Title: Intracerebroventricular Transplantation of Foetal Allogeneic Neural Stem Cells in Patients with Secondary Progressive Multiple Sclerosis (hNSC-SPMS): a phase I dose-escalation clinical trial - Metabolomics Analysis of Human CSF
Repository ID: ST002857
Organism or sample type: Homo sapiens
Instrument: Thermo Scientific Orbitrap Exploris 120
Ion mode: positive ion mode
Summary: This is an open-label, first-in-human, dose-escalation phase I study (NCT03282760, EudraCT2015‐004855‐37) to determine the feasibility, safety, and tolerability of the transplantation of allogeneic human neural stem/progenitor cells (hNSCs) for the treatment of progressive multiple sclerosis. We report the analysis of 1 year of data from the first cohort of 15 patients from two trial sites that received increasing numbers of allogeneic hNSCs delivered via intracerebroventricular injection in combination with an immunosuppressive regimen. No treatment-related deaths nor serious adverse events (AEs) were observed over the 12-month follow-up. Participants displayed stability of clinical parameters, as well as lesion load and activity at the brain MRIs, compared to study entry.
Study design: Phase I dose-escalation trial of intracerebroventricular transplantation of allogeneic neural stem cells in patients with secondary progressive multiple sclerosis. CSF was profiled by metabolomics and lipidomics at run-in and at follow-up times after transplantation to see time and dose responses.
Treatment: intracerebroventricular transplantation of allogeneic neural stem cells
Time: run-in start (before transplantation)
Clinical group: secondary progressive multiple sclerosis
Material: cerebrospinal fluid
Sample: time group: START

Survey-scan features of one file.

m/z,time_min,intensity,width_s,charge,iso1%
494.843,0.68,3.7e6,1,1,6
219.026,0.68,2.9e6,1,-,-
376.928,0.68,2.8e6,1,1,6
175.058,0.68,2.3e6,1,-,-
492.846,0.68,2.0e6,1,-,-
140.068,0.68,1.8e6,2,-,-
120.066,0.68,1.6e6,1,-,-
90.055,0.68,1.4e6,1,-,-
196.118,0.68,1.2e6,1,-,-
612.757,0.68,1.0e6,1,-,-
552.802,0.68,9.9e5,1,-,-
670.716,0.68,9.8e5,1,-,-
610.760,0.68,9.7e5,1,-,-
668.719,0.68,9.6e5,1,-,-
164.029,0.68,9.3e5,1,-,-
162.112,0.68,6.8e7,1,1,8
188.103,0.68,1.7e6,1,-,-
114.066,0.69,3.2e7,1,1,5
74.060,0.69,1.6e7,1,1,1
227.125,0.69,1.4e7,1,-,-
76.076,0.69,3.9e6,1,-,-
249.107,0.69,1.3e6,1,-,-
132.077,0.69,2.0e7,1,1,4
154.059,0.69,2.7e6,1,-,-
181.008,0.69,1.8e6,1,-,-
121.072,0.70,8.6e6,1,-,-
204.123,0.70,9.3e7,1,1,10
229.155,0.70,1.0e7,1,1,12
429.025,0.70,5.2e6,1,-,-
160.133,0.70,4.8e6,1,1,9
327.080,0.70,4.1e6,1,-,-
241.155,0.70,3.7e6,1,1,14
451.007,0.70,3.6e6,1,-,-
405.026,0.70,3.5e6,1,-,-
144.102,0.70,2.7e6,1,-,-
247.042,0.70,2.3e6,2,1,6
350.085,0.70,1.8e6,1,-,-
230.186,0.70,1.4e6,1,-,-
267.059,0.70,1.1e6,1,-,-
247.092,0.70,1.0e6,1,1,10
215.016,0.71,6.1e7,1,1,7
132.102,0.71,3.3e7,1,1,6
118.086,0.71,3.2e7,1,1,5
236.998,0.71,1.7e7,1,1,7
169.036,0.71,1.7e7,1,1,5
182.081,0.71,9.0e6,1,1,10
130.050,0.71,6.6e6,1,1,5
86.097,0.71,5.4e6,1,-,-
72.081,0.71,4.8e6,1,-,-
218.139,0.71,3.7e6,1,1,11
150.058,0.71,3.3e6,1,-,-
305.098,0.71,2.7e6,1,-,-
171.149,0.71,2.4e6,1,1,9
165.055,0.71,2.0e6,1,-,-
232.154,0.71,1.8e6,1,-,-
262.128,0.71,1.7e6,1,-,-
261.058,0.71,1.7e6,1,1,8
472.989,0.71,1.0e6,1,-,-
152.071,0.71,9.2e5,1,-,-
166.086,0.71,9.7e6,1,1,10
173.078,0.71,1.7e6,1,1,6
217.105,0.71,8.4e6,2,1,9
195.123,0.71,1.2e6,2,1,11
80.948,0.72,2.2e6,2,-,-
425.215,0.72,9.2e5,2,1,23
261.131,0.73,1.3e6,2,1,11
236.998,0.79,1.1e6,4,1,6
172.977,0.86,1.8e6,6,1,4
204.123,0.89,1.9e6,1,1,9
169.036,0.89,8.3e6,1,1,6
150.058,0.90,4.8e6,1,1,6
215.016,0.90,5.3e7,1,1,7
210.061,0.90,4.6e6,1,1,6
437.973,0.90,3.2e6,1,1,47
129.018,0.90,2.7e6,1,-,-
287.980,0.90,2.0e6,1,1,8
175.024,0.90,1.4e6,1,1,4
147.029,0.90,1.4e6,1,-,-
407.043,0.90,1.3e6,1,-,-
335.978,0.90,1.1e6,2,1,10
193.034,0.90,1.0e6,1,-,-
230.990,0.90,9.6e5,1,-,-
331.284,0.91,1.7e6,66,-,-
242.982,0.91,1.6e6,2,1,6
153.041,0.91,1.2e6,1,1,11
182.081,0.91,1.2e7,2,1,10
130.050,0.91,4.0e6,1,1,4
171.149,0.91,1.3e6,2,1,10
165.055,0.92,2.3e6,2,1,10
305.098,0.94,9.9e5,5,1,12
172.977,0.94,1.8e6,9,-,-
132.102,1.00,1.6e7,8,1,0
86.097,1.00,2.4e6,8,-,-
133.105,1.00,1.1e6,8,1,3
371.101,1.02,1.9e6,68,-,-
232.980,1.12,9.9e5,7,1,5
99.512,1.25,1.9e6,59,-,-
158.961,1.42,3.0e6,47,-,-
120.081,1.44,1.0e6,14,-,-
166.086,1.45,8.2e6,14,1,10
186.956,1.71,1.0e6,45,-,-
217.105,1.73,2.9e6,2,1,9
195.123,1.73,1.1e6,2,1,8
384.115,1.73,1.4e6,1,1,16
261.131,1.77,1.5e7,1,1,11
239.149,1.77,1.0e7,1,1,11
185.128,1.77,4.6e6,1,1,10
207.110,1.77,4.2e6,1,1,9
256.175,1.77,1.9e6,1,1,12
284.207,1.77,1.8e6,1,1,13
205.097,1.78,3.1e7,1,1,12
188.071,1.78,2.5e7,1,1,12
181.072,1.78,2.3e7,1,1,8
305.157,1.78,5.7e6,1,1,14
300.202,1.78,3.7e6,1,1,13
283.175,1.78,3.5e6,1,1,12
95.061,1.79,3.1e6,2,1,4
74.096,1.79,2.3e6,54,1,3
99.512,1.79,1.2e6,6,-,-
152.071,1.79,1.0e7,2,1,9
344.228,1.80,2.4e6,1,1,15
349.183,1.80,1.8e6,1,-,-
327.201,1.80,9.9e5,1,-,-
231.120,1.80,2.1e6,1,1,9
246.170,1.80,1.8e6,1,1,12
388.254,1.80,1.4e6,1,-,-
158.118,1.80,1.3e6,1,-,-
209.138,1.80,1.1e6,1,-,-
393.210,1.80,1.0e6,1,-,-
130.159,1.80,1.7e6,2,1,8
245.100,1.81,1.2e6,1,-,-
275.147,1.81,1.4e6,1,-,-
265.118,1.82,2.9e6,1,1,14
241.204,1.82,1.4e6,1,-,-
289.126,1.82,1.3e6,1,-,-
287.100,1.82,1.3e6,1,-,-
195.088,1.83,6.6e7,1,1,9
229.105,1.83,2.8e6,1,-,-
114.092,1.83,1.4e6,1,-,-
243.120,1.83,1.3e6,1,-,-
196.085,1.83,9.8e5,1,-,-
180.100,1.83,3.5e6,1,-,-
158.118,1.83,1.5e6,1,-,-
202.048,1.84,4.0e6,1,1,10
74.096,1.84,2.5e6,6,-,-
163.039,1.84,2.2e6,1,-,-
215.125,1.84,1.8e6,1,-,-
245.136,1.84,1.6e6,1,-,-
223.154,1.84,1.0e6,1,-,-
156.102,1.84,9.5e5,1,-,-
273.131,1.85,4.0e6,1,-,-
289.162,1.85,1.1e6,1,-,-
146.060,1.85,2.9e6,1,-,-
312.202,1.86,1.5e6,1,-,-
211.144,1.86,2.9e6,1,1,11
171.099,1.88,3.1e6,1,1,6
403.233,1.88,4.6e6,86,1,22
239.089,1.88,1.2e6,1,-,-
194.115,1.89,3.8e7,1,1,9
172.133,1.89,2.6e7,1,1,10
155.107,1.89,2.5e6,1,1,8
173.117,1.89,2.0e6,1,1,9
113.964,1.89,1.4e6,12,-,-
109.101,1.89,1.3e6,1,1,10
98.512,1.89,6.2e6,22,-,-
273.167,1.89,4.1e6,1,1,12
251.185,1.89,1.1e6,1,-,-
208.131,1.90,1.1e6,1,-,-
283.115,1.91,1.6e6,1,1,15
274.105,1.91,1.8e6,1,-,-
252.123,1.91,1.3e6,1,-,-
89.507,1.93,3.7e6,21,-,-
232.986,1.93,1.3e6,1,-,-
167.055,1.93,6.2e6,1,1,5
149.045,1.93,5.1e6,1,1,4
190.071,1.93,3.3e6,1,1,6
182.985,1.93,2.6e6,2,1,5
111.020,1.93,2.2e6,19,-,-
141.959,1.93,1.1e6,1,-,-
208.131,1.94,2.5e6,1,1,11
186.149,1.94,1.4e6,1,1,12
331.209,1.94,1.8e6,1,1,16
185.115,1.95,6.5e6,2,1,8
163.133,1.95,1.2e6,2,1,10
257.136,1.96,1.7e6,1,1,11
220.131,1.96,1.6e6,1,-,-
239.089,1.96,9.9e5,1,-,-
229.141,1.96,2.6e6,1,1,10
154.990,1.96,1.5e6,17,-,-
264.157,1.97,9.3e5,1,-,-
114.074,1.97,1.4e7,1,1,5
233.078,1.98,1.2e7,1,1,12
149.060,1.98,1.1e6,1,-,-
274.274,1.98,3.6e6,1,1,17
144.982,1.98,9.8e6,17,-,-
110.020,1.98,7.7e6,16,-,-
146.980,1.98,5.1e6,17,1,4
216.196,1.98,1.8e6,1,-,-
238.178,1.98,1.1e6,1,-,-
222.146,1.99,8.1e6,2,1,12
